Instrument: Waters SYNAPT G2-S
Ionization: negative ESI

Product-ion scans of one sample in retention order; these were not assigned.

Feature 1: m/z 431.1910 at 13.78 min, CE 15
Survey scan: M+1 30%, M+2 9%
strong (>30%): 431.1909 160.9005
medium (5-30%): 159.8924 144.9064 161.9083 187.9236 253.0728 161.9000 143.8982 162.9150 413.1808 177.9033 178.9097 311.0599

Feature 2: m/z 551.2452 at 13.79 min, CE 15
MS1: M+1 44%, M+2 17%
strong (>30%): 431.1524 432.1539
medium (5-30%): 535.2136 433.1501 253.0711 313.0738 311.0587 536.2167
weak (<5%): 433.1593 434.1528 194.9974 415.1188 297.0437 134.9940

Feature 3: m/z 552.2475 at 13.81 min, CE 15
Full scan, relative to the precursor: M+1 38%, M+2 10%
strong (>30%): 431.1520 432.1540 433.1510
medium (5-30%): 253.0720 536.2178 535.2138 313.0742 434.1528 311.0587 194.9969 537.2137 509.3473 312.0616 415.1202

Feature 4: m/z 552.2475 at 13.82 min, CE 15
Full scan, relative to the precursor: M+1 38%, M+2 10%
strong (>30%): 431.1521 432.1540 433.1519
medium (5-30%): 253.0715 535.2150 313.0746 536.2151 434.1532 311.0598 194.9965 537.2145 415.1226 297.0428
weak (<5%): 312.0616

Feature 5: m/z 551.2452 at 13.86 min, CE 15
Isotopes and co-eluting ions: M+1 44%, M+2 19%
strong (>30%): 431.1516 432.1542
medium (5-30%): 433.1511 535.2148 253.0718 313.0750 311.0596 536.2152 415.1221
weak (<5%): 194.9961 416.1234 312.0602 134.9947 434.1522

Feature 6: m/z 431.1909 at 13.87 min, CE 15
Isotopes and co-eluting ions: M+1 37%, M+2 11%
strong (>30%): 431.1909 159.8923 160.9000
medium (5-30%): 144.9055 187.9243 253.0716 162.9151 413.1805 143.8974 313.0755 161.9080 311.0568 177.9037 161.9004

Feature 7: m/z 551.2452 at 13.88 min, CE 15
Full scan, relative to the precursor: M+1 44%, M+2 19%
strong (>30%): 431.1524 432.1543
medium (5-30%): 433.1518 253.0718 535.2147 313.0742 311.0580 536.2166
weak (<5%): 297.0429 415.1205 434.1494 254.0744 194.9966 237.0416

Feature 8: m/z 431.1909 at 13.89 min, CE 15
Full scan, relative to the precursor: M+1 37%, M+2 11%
strong (>30%): 431.1904 160.9003 159.8922
medium (5-30%): 144.9053 253.0713 187.9239 161.9075 413.1796 162.9158 313.0746 143.8976 134.9933 192.9805 177.9030

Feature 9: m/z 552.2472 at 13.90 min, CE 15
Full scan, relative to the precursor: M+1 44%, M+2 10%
strong (>30%): 431.1519 432.1541 433.1505
medium (5-30%): 253.0721 536.2152 434.1527 535.2138 311.0596 313.0752 509.3469 194.9974 312.0614 415.1197 314.0758

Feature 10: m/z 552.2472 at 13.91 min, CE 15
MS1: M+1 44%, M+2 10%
strong (>30%): 431.1519 432.1540 433.1515
medium (5-30%): 536.2181 535.2128 253.0712 434.1508 313.0735 311.0585 415.1226 254.0752 537.2220
weak (<5%): 509.3459 416.1227

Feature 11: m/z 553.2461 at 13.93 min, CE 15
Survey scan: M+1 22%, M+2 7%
strong (>30%): 433.1505 432.1524 434.1516
medium (5-30%): 431.1523 509.3468 536.2166 537.2133 315.0723 254.0730 314.0750 253.0719 510.3507 312.0573 416.1216

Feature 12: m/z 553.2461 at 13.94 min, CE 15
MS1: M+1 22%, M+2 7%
strong (>30%): 432.1541 433.1523 434.1523
medium (5-30%): 509.3478 431.1519 253.0715 536.2199 313.0554 314.0746 537.2155 254.0739 194.9969 313.0745 536.2105

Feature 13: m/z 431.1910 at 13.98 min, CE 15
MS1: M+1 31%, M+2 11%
strong (>30%): 431.1916
medium (5-30%): 160.9011 159.8926 144.9053 413.1801 187.9228 253.0719 177.9019 162.9165 161.9076 178.9100 143.8970
weak (<5%): 311.0553 414.1821

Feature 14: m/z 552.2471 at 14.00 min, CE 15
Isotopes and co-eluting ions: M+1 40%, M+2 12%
strong (>30%): 431.1522 432.1538 433.1518
medium (5-30%): 253.0719 536.2166 313.0748 535.2141 311.0594 434.1539 254.0735 537.2151 314.0751 194.9969
weak (<5%): 415.1203

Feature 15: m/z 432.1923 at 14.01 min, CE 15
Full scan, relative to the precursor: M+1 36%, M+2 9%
strong (>30%): 432.1923 159.8924 160.9002 187.9227
medium (5-30%): 144.9051 161.9005 311.0594 143.8977 194.9960 413.1803 297.0427 188.9249 161.9072 414.1840

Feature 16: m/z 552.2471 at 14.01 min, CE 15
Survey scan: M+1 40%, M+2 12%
strong (>30%): 431.1518 432.1536 433.1515
medium (5-30%): 253.0714 536.2167 535.2154 313.0748 434.1524 311.0586 537.2156 254.0738 314.0771 312.0599
weak (<5%): 194.9976

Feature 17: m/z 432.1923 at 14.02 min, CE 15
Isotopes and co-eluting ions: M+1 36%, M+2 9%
strong (>30%): 432.1937 160.9000 159.8927
medium (5-30%): 187.9236 144.9051 253.0727 143.8983 313.0751 413.1837 395.1684 161.9082 188.9254 178.9116 160.8905

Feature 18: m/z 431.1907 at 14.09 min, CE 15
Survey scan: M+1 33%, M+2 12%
strong (>30%): 431.1906 160.9004
medium (5-30%): 159.8932 144.9056 187.9238 161.9084 413.1803 143.8977 161.8995 162.9166 177.9036
weak (<5%): 243.9863 99.9264 201.9399

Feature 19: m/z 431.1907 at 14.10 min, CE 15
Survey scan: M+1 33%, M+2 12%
strong (>30%): 431.1910
medium (5-30%): 160.9002 159.8922 144.9053 161.9076 187.9234 413.1818 143.8974 162.9154
weak (<5%): 161.8996 177.9028 145.9055 188.9238 414.1835

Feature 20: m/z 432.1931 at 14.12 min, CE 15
strong (>30%): 432.1935 160.9007 159.8920 144.9050
medium (5-30%): 187.9233 161.9074 177.9022 160.8930 413.1811 162.9171 161.8997 143.8983 201.9395 414.1786

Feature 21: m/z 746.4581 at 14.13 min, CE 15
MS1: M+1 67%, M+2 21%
strong (>30%): 746.4568 414.1881
medium (5-30%): 415.1901 728.4510 416.1915 729.4490
weak (<5%): 703.5123 221.8741 709.4405 492.1624 281.2464 475.1656 730.4503 476.1587

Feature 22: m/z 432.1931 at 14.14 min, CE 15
strong (>30%): 432.1933 160.9000 159.8925 144.9051
medium (5-30%): 187.9236 161.9011 162.9154 161.9082 414.1834 177.9041 413.1779 188.9239 143.8974 144.8979

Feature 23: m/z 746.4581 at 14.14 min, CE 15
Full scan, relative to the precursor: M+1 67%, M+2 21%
strong (>30%): 746.4587 414.1889 415.1906
medium (5-30%): 728.4485 729.4516 416.1913
weak (<5%): 710.4368 727.4390 703.5125 709.4299 730.4563 503.1895 476.1615 256.2359

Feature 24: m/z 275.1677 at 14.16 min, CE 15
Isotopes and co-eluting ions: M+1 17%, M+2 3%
strong (>30%): 275.1669
medium (5-30%): 231.0545 142.9942 96.9589 205.0330 230.0093 207.0164
weak (<5%): 95.9513 131.0126 79.9579 224.0451 98.0037 214.9991 80.9627

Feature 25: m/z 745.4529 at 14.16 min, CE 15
strong (>30%): 745.4519 414.1875 415.1903
medium (5-30%): 728.4521 281.2487 416.1903 729.4516 475.1591
weak (<5%): 502.1829 503.1883 710.4337 727.4405 492.1662 116.9280

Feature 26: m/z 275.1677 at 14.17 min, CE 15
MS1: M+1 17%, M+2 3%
strong (>30%): 275.1660
medium (5-30%): 96.9598 137.9422 198.0045 79.9557 192.0934 174.0317
weak (<5%): 259.8159 155.0654 229.1081 131.9849 157.0290 194.0662 82.9606

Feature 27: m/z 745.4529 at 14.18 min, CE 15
strong (>30%): 745.4520 414.1885
medium (5-30%): 415.1916 728.4453 727.4413 502.1871
weak (<5%): 709.4360 116.9282 492.1644 476.1695 416.1887 221.8759 280.2351 730.4470

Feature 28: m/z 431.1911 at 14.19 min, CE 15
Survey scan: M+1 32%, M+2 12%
strong (>30%): 431.1920 160.9003
medium (5-30%): 159.8930 187.9238 144.9055 162.9160 143.8979 161.9083 178.9088 413.1814 177.9038 414.1850 201.9399
weak (<5%): 161.9010

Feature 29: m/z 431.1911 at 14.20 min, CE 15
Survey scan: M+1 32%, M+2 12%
strong (>30%): 431.1909
medium (5-30%): 160.8996 159.8922 144.9051 187.9243 161.9081 413.1807 161.9003 177.9025
weak (<5%): 162.9172 414.1813 162.9127 143.8966 201.9380

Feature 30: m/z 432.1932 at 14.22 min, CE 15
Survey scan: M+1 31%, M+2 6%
strong (>30%): 432.1939 160.9007 159.8923
medium (5-30%): 144.9058 161.9077 413.1784 143.8975 160.8925 162.9159 414.1821 161.9002 187.9229 162.8986 177.9029

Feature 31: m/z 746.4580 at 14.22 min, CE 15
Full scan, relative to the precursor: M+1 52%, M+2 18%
strong (>30%): 746.4555 414.1877
medium (5-30%): 415.1897 416.1860 728.4436 729.4485 502.1842
weak (<5%): 703.5119 710.4337 709.4284 221.8771 727.4413 492.1653 730.4424

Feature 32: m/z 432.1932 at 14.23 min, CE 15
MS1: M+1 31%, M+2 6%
strong (>30%): 432.1930 160.9008 159.8922
medium (5-30%): 144.9053 187.9241 161.9072 162.9161 143.8979 161.9006 145.9053 177.9033 413.1794 160.8926 201.9402

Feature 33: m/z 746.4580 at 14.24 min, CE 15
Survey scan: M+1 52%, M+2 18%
strong (>30%): 746.4573 414.1880
medium (5-30%): 415.1913 729.4503 728.4431
weak (<5%): 703.5151 416.1918 709.4333 503.1866 710.4272 730.4563 502.1911 416.1820 493.1670

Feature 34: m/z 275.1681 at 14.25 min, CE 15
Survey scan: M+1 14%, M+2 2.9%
strong (>30%): 275.1682
medium (5-30%): 130.9959 119.9883 79.9557 195.0180 80.9655 143.1642 155.8880 113.0146
weak (<5%): 164.0891 255.1621 68.8896 199.7970 204.0386

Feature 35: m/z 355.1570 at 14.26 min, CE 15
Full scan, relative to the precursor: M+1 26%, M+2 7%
strong (>30%): 116.9281 355.1565
medium (5-30%): 311.1660 99.9269 331.2674 185.0064 312.1685 84.9391 293.1646
weak (<5%): 225.2220 173.0208 204.9860 231.0053 232.0759

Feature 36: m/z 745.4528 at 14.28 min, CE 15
strong (>30%): 745.4527 414.1889
medium (5-30%): 415.1897 728.4506 502.1872 727.4376
weak (<5%): 729.4504 475.1617 492.1669 476.1671 709.4257 221.8747 281.2475 116.9281

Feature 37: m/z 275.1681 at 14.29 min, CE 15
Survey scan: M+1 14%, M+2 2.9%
strong (>30%): 275.1684
medium (5-30%): 79.9577 96.9608
weak (<5%): 119.9872 140.9942 207.0766 148.0202 144.0095 80.9658 136.0193 260.0200 203.0319 205.0850 80.9561

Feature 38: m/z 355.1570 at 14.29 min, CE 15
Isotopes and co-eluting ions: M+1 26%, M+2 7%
strong (>30%): 355.1578 116.9286
medium (5-30%): 311.1677 293.1577 117.9289 100.9330 99.9261 225.2216 312.1722
weak (<5%): 84.9386 294.1566 313.0075 190.9937 117.1119

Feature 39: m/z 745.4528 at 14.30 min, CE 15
strong (>30%): 745.4534 414.1883
medium (5-30%): 415.1902 728.4462 116.9281 502.1881
weak (<5%): 709.4333 416.1894 221.8768 492.1650 727.4435 710.4324 729.4447 475.1609

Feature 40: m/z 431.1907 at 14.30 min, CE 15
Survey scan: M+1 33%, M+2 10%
strong (>30%): 431.1913 160.9003
medium (5-30%): 159.8923 144.9055 187.9237 161.9081 413.1802 162.9157 177.9030 143.8973 161.9006
weak (<5%): 414.1848 395.1701 201.9381

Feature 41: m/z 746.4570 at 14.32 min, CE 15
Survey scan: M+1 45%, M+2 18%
strong (>30%): 746.4568 414.1878
medium (5-30%): 415.1906 416.1891 728.4447
weak (<5%): 729.4572 727.4420 503.1874 729.4412 116.9286 703.5176 728.4597 476.1627 710.4299

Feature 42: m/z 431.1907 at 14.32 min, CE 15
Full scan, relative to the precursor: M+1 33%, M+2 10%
strong (>30%): 431.1908
medium (5-30%): 160.9002 159.8928 144.9061 187.9241 413.1828 162.9150 161.9073 143.8969
weak (<5%): 160.8928 161.8997 177.9025 414.1819 178.9095

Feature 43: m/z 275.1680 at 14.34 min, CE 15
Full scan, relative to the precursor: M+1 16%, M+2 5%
strong (>30%): 275.1681
medium (5-30%): 234.8979 176.8929 194.0249 173.0042
weak (<5%): 165.8763 79.9532 235.0126 271.7047 79.9566 263.8379 53.0698 84.0289 96.9579

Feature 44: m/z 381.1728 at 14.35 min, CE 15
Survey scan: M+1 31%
strong (>30%): 381.1713 116.9285
medium (5-30%): 99.9257 337.1819 295.1559 363.1604 158.0724 100.9347 363.1834 297.2460 319.1419 340.9809 339.1987 221.1515

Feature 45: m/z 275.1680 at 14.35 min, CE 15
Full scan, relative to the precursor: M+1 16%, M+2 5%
strong (>30%): 275.1674
medium (5-30%): 96.9610
weak (<5%): 187.0327 150.1016 116.1156 169.0679 146.8674 182.9866 220.1932 119.9891 148.0143 214.1993 79.9529 207.0011

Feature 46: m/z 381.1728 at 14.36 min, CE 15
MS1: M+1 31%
strong (>30%): 116.9299 381.1740 107.0508 99.9259 173.9980
medium (5-30%): 337.2017 338.7814 100.9347 301.0021 253.0884 308.0064 153.0358 326.0159 322.1936

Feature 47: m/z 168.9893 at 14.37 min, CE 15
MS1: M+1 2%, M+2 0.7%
strong (>30%): 108.9382 84.0186
medium (5-30%): 129.0153

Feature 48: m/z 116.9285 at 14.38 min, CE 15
strong (>30%): 99.9257 116.9269 116.9315 100.9246

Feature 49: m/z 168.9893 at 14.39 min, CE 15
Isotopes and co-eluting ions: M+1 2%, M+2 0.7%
strong (>30%): 152.9947 142.9891

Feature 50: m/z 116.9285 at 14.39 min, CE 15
strong (>30%): 116.9292 99.9256 101.9242

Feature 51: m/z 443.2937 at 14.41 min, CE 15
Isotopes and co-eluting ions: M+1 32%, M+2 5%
strong (>30%): 443.2943
medium (5-30%): 427.2645 425.2826 428.2661
weak (<5%): 426.2833 166.9923 429.2718 369.2167 256.0196 409.2513 428.2932 410.2529 370.2173 271.9910

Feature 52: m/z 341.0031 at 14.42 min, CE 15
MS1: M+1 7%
strong (>30%): 216.9885 192.9892 257.0017 275.1671
medium (5-30%): 166.9921 258.0093 219.1720 193.9905 320.9955 138.9129 109.0067 300.9874 118.9930 297.1158

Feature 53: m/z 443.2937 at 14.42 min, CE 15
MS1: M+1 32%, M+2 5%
strong (>30%): 443.2926
medium (5-30%): 427.2612 425.2828
weak (<5%): 307.2036 427.2907 428.2688 426.2860 342.2320 343.1910 169.9864 214.9938 410.2579 413.2847 225.0040

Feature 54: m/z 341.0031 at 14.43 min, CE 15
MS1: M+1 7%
strong (>30%): 216.9877 192.9882 275.1678 257.0009
medium (5-30%): 236.9942 143.9964 167.0108 183.0123 295.0184 113.0163 142.9925 222.9976 166.9915 193.9949

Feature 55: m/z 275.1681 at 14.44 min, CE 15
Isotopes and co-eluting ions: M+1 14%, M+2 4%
strong (>30%): 275.1680
medium (5-30%): 79.9582
weak (<5%): 119.9882 164.0374 96.9604 209.9699 177.0208 243.8590 139.9717 89.0245 207.8386 80.9650 162.0151 100.0196

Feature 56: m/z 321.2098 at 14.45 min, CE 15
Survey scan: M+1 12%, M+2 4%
strong (>30%): 321.2095
medium (5-30%): 199.0014 178.9939
weak (<5%): 96.9621 146.0842 166.9868 79.9587 179.9924 197.0027 183.0102 221.9865 238.0567 246.9991 223.0367

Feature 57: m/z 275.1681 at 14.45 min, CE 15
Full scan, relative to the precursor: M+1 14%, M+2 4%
strong (>30%): 275.1675
medium (5-30%): 79.9571
weak (<5%): 96.9589 168.0249 80.1038 119.9894 204.9592 205.1592 100.9268 128.0493 192.9907 206.8953 218.9872 228.9889

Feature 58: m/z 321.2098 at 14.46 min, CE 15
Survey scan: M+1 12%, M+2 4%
strong (>30%): 321.2096
weak (<5%): 209.0257 183.0108 209.0907 79.9556 265.1426 119.0523 166.9922 237.0648 270.0141 149.0000 238.8332 239.0111 199.9442

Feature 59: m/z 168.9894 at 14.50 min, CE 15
strong (>30%): 99.1208 124.9256

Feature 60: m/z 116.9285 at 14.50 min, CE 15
strong (>30%): 116.9292 99.9287
